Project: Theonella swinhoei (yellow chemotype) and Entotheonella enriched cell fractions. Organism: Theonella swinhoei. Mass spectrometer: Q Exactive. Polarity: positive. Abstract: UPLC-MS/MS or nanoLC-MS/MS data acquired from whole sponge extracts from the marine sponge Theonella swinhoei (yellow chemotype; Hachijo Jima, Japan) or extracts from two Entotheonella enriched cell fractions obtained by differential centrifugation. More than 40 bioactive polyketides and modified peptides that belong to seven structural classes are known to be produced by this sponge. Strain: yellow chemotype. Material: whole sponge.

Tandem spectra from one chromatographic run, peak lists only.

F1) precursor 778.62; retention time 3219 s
Peak,ProductMz,Abundance
1,184.073,999
2,285.009,350
3,167.034,326
4,357.068,318
5,299.061,292
6,355.070,268
7,361.026,248
8,359.028,240
9,356.070,219
10,287.007,216
11,301.059,211
12,360.028,195
13,286.010,171
14,227.200,169

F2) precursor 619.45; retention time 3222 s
Peak,ProductMz,Abundance
1,175.133,999
2,157.122,468
3,233.174,366
4,149.024,236
5,133.086,221
6,227.201,171
7,176.136,125
8,239.149,121
9,617.138,108
10,159.138,87
11,291.215,84
12,184.073,82
13,234.178,69
14,173.118,67

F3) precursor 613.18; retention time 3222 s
Peak,ProductMz,Abundance
1,285.009,999
2,356.070,770
3,355.070,706
4,357.067,689
5,239.095,664
6,286.010,639
7,299.061,550
8,287.007,495
9,300.062,416
10,301.059,303
11,240.096,284
12,149.045,221
13,358.068,203
14,167.055,200

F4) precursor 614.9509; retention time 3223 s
Peak,ProductMz,Abundance
1,357.067,999
2,358.068,745
3,287.007,719
4,356.070,548
5,175.133,466
6,286.009,446
7,301.059,429
8,285.009,421
9,241.092,339
10,359.066,317
11,239.095,313
12,355.069,300
13,300.061,283
14,299.061,267

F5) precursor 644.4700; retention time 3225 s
Peak,ProductMz,Abundance
1,175.133,999
2,173.132,642
3,385.237,576
4,259.242,528
5,157.122,464
6,233.175,445
7,357.242,409
8,135.117,402
9,285.279,398
10,644.475,332
11,313.309,202
12,149.023,197
13,386.240,186
14,502.499,172

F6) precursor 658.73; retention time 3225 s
Peak,ProductMz,Abundance
1,175.133,999
2,432.368,657
3,255.232,518
4,233.175,449
5,157.122,441
6,433.372,270
7,227.200,259
8,656.583,213
9,285.279,189
10,299.294,183
11,447.293,170
12,357.243,148
13,621.418,143
14,505.334,137

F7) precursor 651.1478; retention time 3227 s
Peak,ProductMz,Abundance
1,175.133,999
2,233.175,406
3,157.122,376
4,149.023,196
5,299.294,115
6,227.201,110
7,176.136,100
8,291.216,99
9,159.138,85
10,223.063,83
11,171.138,73
12,234.178,62
13,355.069,58
14,135.117,55

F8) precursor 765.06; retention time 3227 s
Peak,ProductMz,Abundance
1,184.073,999
2,577.519,276
3,175.133,161
4,167.034,123
5,185.077,99
6,227.200,77
7,233.175,63
8,283.263,60
9,255.232,45
10,578.523,45
11,393.297,44
12,186.078,35
13,478.329,32
14,413.267,30

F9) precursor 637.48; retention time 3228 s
Peak,ProductMz,Abundance
1,175.133,999
2,285.278,457
3,233.175,447
4,299.294,426
5,157.122,412
6,149.023,362
7,227.201,156
8,447.292,140
9,184.073,110
10,176.136,106
11,291.217,104
12,159.138,103
13,563.375,76
14,505.336,75

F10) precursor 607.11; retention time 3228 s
Peak,ProductMz,Abundance
1,175.133,999
2,233.174,420
3,157.122,386
4,495.269,237
5,149.023,189
6,439.202,153
7,133.086,129
8,227.201,110
9,439.148,108
10,266.958,102
11,176.136,99
12,159.138,87
13,265.961,82
14,171.138,78

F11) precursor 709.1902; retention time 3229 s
Peak,ProductMz,Abundance
1,278.284,999
2,162.112,390
3,175.133,268
4,279.288,224
5,691.634,202
6,336.326,157
7,290.284,156
8,227.201,143
9,604.566,129
10,689.619,128
11,233.175,127
12,352.321,110
13,692.638,105
14,266.284,98

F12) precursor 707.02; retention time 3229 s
Peak,ProductMz,Abundance
1,278.284,999
2,184.073,896
3,290.284,481
4,162.112,469
5,689.619,427
6,175.133,322
7,602.550,273
8,227.201,266
9,690.622,225
10,157.122,170
11,565.519,165
12,233.174,151
13,336.326,143
14,645.630,141

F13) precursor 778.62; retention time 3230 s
Peak,ProductMz,Abundance
1,184.073,999
2,167.034,448
3,285.009,266
4,357.068,236
5,355.070,221
6,361.026,219
7,299.061,212
8,287.007,185
9,359.028,179
10,175.133,160
11,227.200,153
12,356.070,152
13,286.009,148
14,300.062,134

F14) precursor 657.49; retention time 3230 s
Peak,ProductMz,Abundance
1,175.133,999
2,432.368,752
3,255.232,616
4,233.175,438
5,227.200,429
6,157.122,379
7,433.372,250
8,299.294,147
9,285.278,142
10,176.136,108
11,159.138,103
12,149.023,97
13,291.216,87
14,447.294,87

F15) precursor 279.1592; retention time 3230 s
Peak,ProductMz,Abundance
1,149.023,999
2,179.000,532
3,118.943,291
4,160.990,257
5,136.953,206
6,57.071,149
7,150.027,90
8,90.948,35
9,180.003,29
10,177.005,27
11,81.001,25
12,71.086,24
13,117.946,24
14,109.032,23

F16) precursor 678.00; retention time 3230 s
Peak,ProductMz,Abundance
1,259.242,999
2,357.242,675
3,173.132,640
4,177.164,572
5,537.487,396
6,255.232,387
7,189.164,221
8,260.245,201
9,175.133,180
10,538.491,176
11,361.274,163
12,184.073,141
13,358.245,137
14,643.471,107

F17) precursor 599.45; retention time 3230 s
Peak,ProductMz,Abundance
1,175.133,999
2,471.302,773
3,157.122,457
4,527.365,386
5,149.023,384
6,233.175,366
7,472.305,207
8,311.294,170
9,528.369,138
10,415.239,133
11,255.232,115
12,447.292,102
13,176.136,93
14,159.138,90

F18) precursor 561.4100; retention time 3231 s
Peak,ProductMz,Abundance
1,117.091,999
2,175.133,679
3,413.266,590
4,157.122,386
5,149.023,369
6,195.123,258
7,233.174,255
8,133.086,206
9,171.099,148
10,301.141,146
11,173.079,139
12,518.399,128
13,516.348,124
14,150.027,108

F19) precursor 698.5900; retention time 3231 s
Peak,ProductMz,Abundance
1,698.589,999
2,460.362,935
3,474.378,724
4,236.149,597
5,458.383,379
6,442.352,356
7,456.368,327
8,461.366,301
9,475.382,230
10,696.599,185
11,175.133,169
12,443.356,133
13,459.384,125
14,472.363,111

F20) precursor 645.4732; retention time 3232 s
Peak,ProductMz,Abundance
1,535.334,999
2,175.133,319
3,173.132,180
4,479.272,154
5,385.236,136
6,157.122,129
7,259.242,126
8,233.174,114
9,643.469,100
10,149.023,87
11,135.117,79
12,357.241,76
13,536.335,57
14,591.393,57

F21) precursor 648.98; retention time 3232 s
Peak,ProductMz,Abundance
1,535.334,999
2,175.133,520
3,536.337,473
4,157.122,232
5,233.175,209
6,479.272,181
7,149.023,128
8,537.340,103
9,227.200,74
10,480.276,67
11,591.399,52
12,159.138,49
13,184.073,47
14,176.136,45

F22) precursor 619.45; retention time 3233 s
Peak,ProductMz,Abundance
1,175.133,999
2,157.122,495
3,233.174,378
4,133.086,271
5,227.201,185
6,149.023,148
7,239.148,128
8,184.074,110
9,176.136,102
10,447.294,81
11,159.138,50
12,158.126,44
13,251.185,41
14,291.216,39

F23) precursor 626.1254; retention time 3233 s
Peak,ProductMz,Abundance
1,285.279,999
2,227.200,407
3,149.023,403
4,175.133,368
5,286.282,221
6,157.122,187
7,233.175,132
8,313.310,98
9,159.138,54
10,355.070,51
11,299.061,50
12,167.034,47
13,176.136,47
14,150.027,42

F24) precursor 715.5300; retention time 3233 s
Peak,ProductMz,Abundance
1,184.073,999
2,175.133,925
3,227.200,500
4,149.023,486
5,157.122,426
6,233.175,402
7,713.614,376
8,575.503,331
9,475.382,305
10,534.523,219
11,474.380,191
12,236.149,167
13,457.370,155
14,168.079,152

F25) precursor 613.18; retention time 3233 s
Peak,ProductMz,Abundance
1,285.009,999
2,356.070,833
3,357.067,691
4,355.069,687
5,239.095,663
6,286.010,660
7,299.061,608
8,287.007,557
9,300.062,390
10,301.059,308
11,240.095,282
12,167.055,222
13,149.045,211
14,358.068,202

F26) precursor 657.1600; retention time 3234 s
Peak,ProductMz,Abundance
1,175.133,999
2,432.368,738
3,255.232,672
4,227.201,542
5,157.122,460
6,233.174,435
7,283.263,224
8,433.371,222
9,299.295,144
10,149.023,131
11,285.278,99
12,505.336,91
13,563.376,90
14,176.136,88

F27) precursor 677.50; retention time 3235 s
Peak,ProductMz,Abundance
1,259.242,999
2,255.232,654
3,357.242,601
4,177.164,575
5,173.133,562
6,537.488,336
7,283.263,268
8,189.164,255
9,227.201,246
10,175.133,217
11,361.272,178
12,260.245,132
13,256.236,125
14,358.245,108

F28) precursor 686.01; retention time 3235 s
Peak,ProductMz,Abundance
1,227.201,999
2,309.279,871
3,149.023,730
4,175.133,470
5,290.284,358
6,157.122,220
7,460.363,217
8,310.282,217
9,228.204,185
10,233.174,171
11,684.466,155
12,359.028,98
13,683.462,95
14,442.352,80

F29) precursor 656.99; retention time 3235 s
Peak,ProductMz,Abundance
1,175.133,999
2,432.368,731
3,227.200,504
4,233.175,454
5,157.122,404
6,255.232,327
7,433.372,211
8,283.262,167
9,149.023,129
10,176.136,97
11,299.293,92
12,309.227,91
13,159.138,87
14,291.216,87

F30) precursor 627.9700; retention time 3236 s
Peak,ProductMz,Abundance
1,227.201,999
2,285.279,922
3,149.023,920
4,175.133,711
5,157.122,362
6,286.283,307
7,233.175,228
8,313.310,131
9,228.204,129
10,299.061,122
11,167.034,121
12,285.009,114
13,355.069,95
14,159.138,85

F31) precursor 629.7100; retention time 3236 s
Peak,ProductMz,Abundance
1,175.133,999
2,227.201,865
3,149.023,805
4,157.122,434
5,233.175,386
6,228.204,160
7,150.027,137
8,159.138,128
9,413.267,120
10,285.009,103
11,167.034,95
12,177.054,90
13,285.279,90
14,367.268,86

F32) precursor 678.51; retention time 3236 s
Peak,ProductMz,Abundance
1,173.133,999
2,259.242,976
3,357.242,824
4,177.164,746
5,255.232,594
6,537.488,426
7,227.201,306
8,283.263,287
9,189.164,265
10,260.245,246
11,175.133,246
12,361.274,196
13,358.245,178
14,538.491,157

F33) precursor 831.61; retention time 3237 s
Peak,ProductMz,Abundance
1,175.133,999
2,184.073,565
3,233.175,446
4,299.062,312
5,682.404,285
6,355.070,259
7,359.028,232
8,307.263,201
9,283.019,191
10,285.009,183
11,441.296,183
12,225.043,166
13,683.458,161
14,413.269,145

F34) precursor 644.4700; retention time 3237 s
Peak,ProductMz,Abundance
1,173.132,999
2,175.133,872
3,285.278,839
4,385.237,820
5,259.242,782
6,357.242,564
7,135.117,504
8,644.474,493
9,157.122,351
10,233.175,316
11,313.309,310
12,286.282,234
13,386.240,224
14,260.245,211

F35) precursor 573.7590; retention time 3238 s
Peak,ProductMz,Abundance
1,175.133,999
2,157.122,480
3,233.175,387
4,149.023,234
5,413.267,179
6,182.190,120
7,176.136,115
8,133.086,114
9,227.200,95
10,159.138,86
11,291.215,70
12,414.273,68
13,341.992,58
14,426.797,58

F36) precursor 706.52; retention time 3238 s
Peak,ProductMz,Abundance
1,184.073,999
2,278.284,491
3,290.284,467
4,227.200,442
5,175.133,363
6,689.618,276
7,162.112,248
8,704.457,234
9,149.023,163
10,602.551,158
11,310.282,156
12,565.520,154
13,233.175,150
14,563.504,140

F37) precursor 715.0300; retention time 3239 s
Peak,ProductMz,Abundance
1,175.133,999
2,184.073,936
3,474.378,729
4,575.502,652
5,712.607,587
6,233.175,502
7,227.200,465
8,149.023,449
9,236.149,440
10,157.122,412
11,475.382,351
12,456.367,309
13,534.524,250
14,168.079,155

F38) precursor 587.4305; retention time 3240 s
Peak,ProductMz,Abundance
1,473.318,999
2,175.133,734
3,474.321,525
4,157.122,355
5,417.254,353
6,233.175,235
7,227.200,206
8,529.381,167
9,228.204,135
10,149.023,108
11,418.256,95
12,475.324,93
13,264.064,86
14,413.266,85

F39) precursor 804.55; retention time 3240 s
Peak,ProductMz,Abundance
1,413.266,999
2,414.269,315
3,301.141,289
4,184.073,83
5,415.272,62
6,302.144,62
7,189.016,49
8,175.133,45
9,171.005,32
10,233.175,28
11,227.201,15
12,299.061,10

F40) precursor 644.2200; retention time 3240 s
Peak,ProductMz,Abundance
1,285.279,999
2,175.133,823
3,173.132,651
4,385.238,441
5,313.310,426
6,259.242,415
7,233.175,349
8,157.122,332
9,357.243,288
10,135.117,279
11,286.282,279
12,149.023,143
13,386.241,141
14,314.312,125

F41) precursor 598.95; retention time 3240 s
Peak,ProductMz,Abundance
1,175.133,999
2,157.122,480
3,149.023,385
4,233.175,370
5,471.302,265
6,287.007,210
7,527.365,163
8,311.295,151
9,309.277,130
10,447.294,120
11,176.137,111
12,285.009,110
13,255.231,102
14,288.007,98

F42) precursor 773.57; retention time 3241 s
Peak,ProductMz,Abundance
1,184.073,999
2,355.070,178
3,285.009,157
4,359.028,155
5,299.061,137
6,175.133,116
7,185.077,74
8,233.175,58
9,413.266,56
10,356.070,52
11,360.029,39
12,225.043,32
13,300.063,27
14,286.010,26

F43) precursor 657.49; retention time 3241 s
Peak,ProductMz,Abundance
1,227.200,999
2,175.133,914
3,283.263,807
4,255.232,761
5,432.368,474
6,157.122,402
7,233.174,379
8,433.372,128
9,176.136,101
10,149.023,97
11,291.216,90
12,505.336,86
13,159.138,82
14,447.291,72

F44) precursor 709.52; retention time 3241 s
Peak,ProductMz,Abundance
1,278.284,999
2,162.112,385
3,380.314,280
4,175.133,272
5,691.634,271
6,420.346,251
7,604.565,222
8,279.287,213
9,379.332,182
10,227.200,166
11,336.327,158
12,233.174,149
13,692.637,142
14,401.352,142

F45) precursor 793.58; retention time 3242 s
Peak,ProductMz,Abundance
1,184.073,999
2,175.133,361
3,603.535,184
4,233.175,155
5,604.538,94
6,227.200,79
7,307.263,72
8,185.077,63
9,762.430,59
10,431.167,50
11,283.263,49
12,265.252,48
13,413.266,46
14,478.330,39

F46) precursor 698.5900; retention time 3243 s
Peak,ProductMz,Abundance
1,698.592,999
2,460.362,787
3,474.379,689
4,236.149,612
5,442.353,321
6,461.367,311
7,456.369,274
8,475.383,194
9,458.383,168
10,472.364,122
11,696.588,117
12,175.134,113
13,457.373,98
14,413.327,83

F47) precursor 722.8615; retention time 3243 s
Peak,ProductMz,Abundance
1,184.073,999
2,413.266,284
3,175.133,200
4,185.077,111
5,233.175,87
6,301.141,83
7,157.122,83
8,227.200,68
9,707.631,53
10,162.112,48
11,199.169,43
12,474.378,42
13,278.284,40
14,283.263,35

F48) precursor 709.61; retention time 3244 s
Peak,ProductMz,Abundance
1,278.284,999
2,162.112,420
3,380.314,350
4,691.634,293
5,379.332,255
6,175.133,253
7,420.347,237
8,707.541,222
9,279.287,205
10,604.566,202
11,336.326,183
12,692.638,166
13,361.320,151
14,472.362,128

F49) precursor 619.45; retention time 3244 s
Peak,ProductMz,Abundance
1,175.133,999
2,233.174,486
3,239.149,183
4,309.279,160
5,310.281,139
6,227.200,138
7,176.136,113
8,291.216,105
9,309.227,95
10,617.138,82
11,251.186,77
12,367.268,72
13,563.376,70
14,234.178,69

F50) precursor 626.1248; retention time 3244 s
Peak,ProductMz,Abundance
1,285.279,999
2,175.133,579
3,149.023,512
4,227.200,395
5,157.122,259
6,233.174,240
7,286.282,188
8,313.310,111
9,167.034,69
10,159.138,65
11,176.136,60
12,355.071,55
13,299.061,54
14,285.010,50

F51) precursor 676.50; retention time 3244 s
Peak,ProductMz,Abundance
1,283.263,999
2,227.200,894
3,259.242,698
4,255.232,637
5,357.242,467
6,177.164,433
7,173.132,382
8,175.133,302
9,537.488,245
10,284.266,184
11,189.164,180
12,228.204,143
13,157.122,135
14,233.175,122

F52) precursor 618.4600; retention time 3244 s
Peak,ProductMz,Abundance
1,175.133,999
2,157.122,484
3,309.278,423
4,233.174,371
5,133.086,200
6,310.282,147
7,149.023,137
8,616.143,127
9,176.136,107
10,505.334,104
11,239.148,87
12,291.216,78
13,227.200,75
14,159.138,69

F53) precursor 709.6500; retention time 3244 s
Peak,ProductMz,Abundance
1,278.284,999
2,162.112,367
3,380.314,363
4,379.332,282
5,691.635,252
6,709.647,231
7,175.133,221
8,420.347,221
9,604.566,217
10,279.287,215
11,361.321,174
12,419.363,168
13,336.326,163
14,401.353,146

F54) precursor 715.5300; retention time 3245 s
Peak,ProductMz,Abundance
1,175.133,999
2,184.073,827
3,713.612,817
4,575.503,781
5,475.383,671
6,149.023,574
7,227.201,516
8,233.175,489
9,157.122,462
10,474.379,462
11,236.149,408
12,576.507,356
13,457.372,255
14,456.367,254

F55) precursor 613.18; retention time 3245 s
Peak,ProductMz,Abundance
1,285.009,999
2,356.070,846
3,355.070,839
4,357.068,677
5,239.095,630
6,286.010,624
7,299.061,571
8,287.007,563
9,300.062,378
10,301.059,329
11,240.095,287
12,358.068,230
13,149.045,223
14,241.092,216

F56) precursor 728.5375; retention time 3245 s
Peak,ProductMz,Abundance
1,184.073,999
2,548.540,804
3,549.544,367
4,175.133,205
5,270.279,197
6,278.284,149
7,296.295,142
8,309.278,88
9,227.200,87
10,233.175,82
11,157.122,77
12,550.548,71
13,223.064,64
14,314.305,58

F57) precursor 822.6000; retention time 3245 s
Peak,ProductMz,Abundance
1,184.073,999
2,149.023,283
3,117.091,113
4,115.076,98
5,125.000,66
6,227.201,64
7,175.133,52
8,185.077,50
9,144.175,47
10,711.385,44
11,167.034,42
12,157.122,39
13,150.027,27
14,564.575,25

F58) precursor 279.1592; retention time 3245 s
Peak,ProductMz,Abundance
1,149.023,999
2,179.000,398
3,118.943,231
4,160.990,199
5,136.953,152
6,57.071,146
7,150.027,96
8,90.948,27
9,71.086,26
10,180.003,24
11,109.032,23
12,81.001,20
13,177.005,18
14,117.946,18

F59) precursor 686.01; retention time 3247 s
Peak,ProductMz,Abundance
1,227.200,999
2,309.279,869
3,149.023,600
4,175.133,474
5,310.282,251
6,290.284,190
7,157.122,170
8,228.204,169
9,233.175,167
10,359.029,139
11,684.465,118
12,683.461,99
13,460.363,88
14,299.061,70

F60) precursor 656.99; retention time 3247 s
Peak,ProductMz,Abundance
1,175.133,999
2,227.200,625
3,233.175,470
4,157.122,455
5,283.263,392
6,432.368,272
7,255.232,238
8,149.024,149
9,291.216,108
10,176.136,103
11,278.283,93
12,159.138,92
13,433.372,91
14,621.419,86
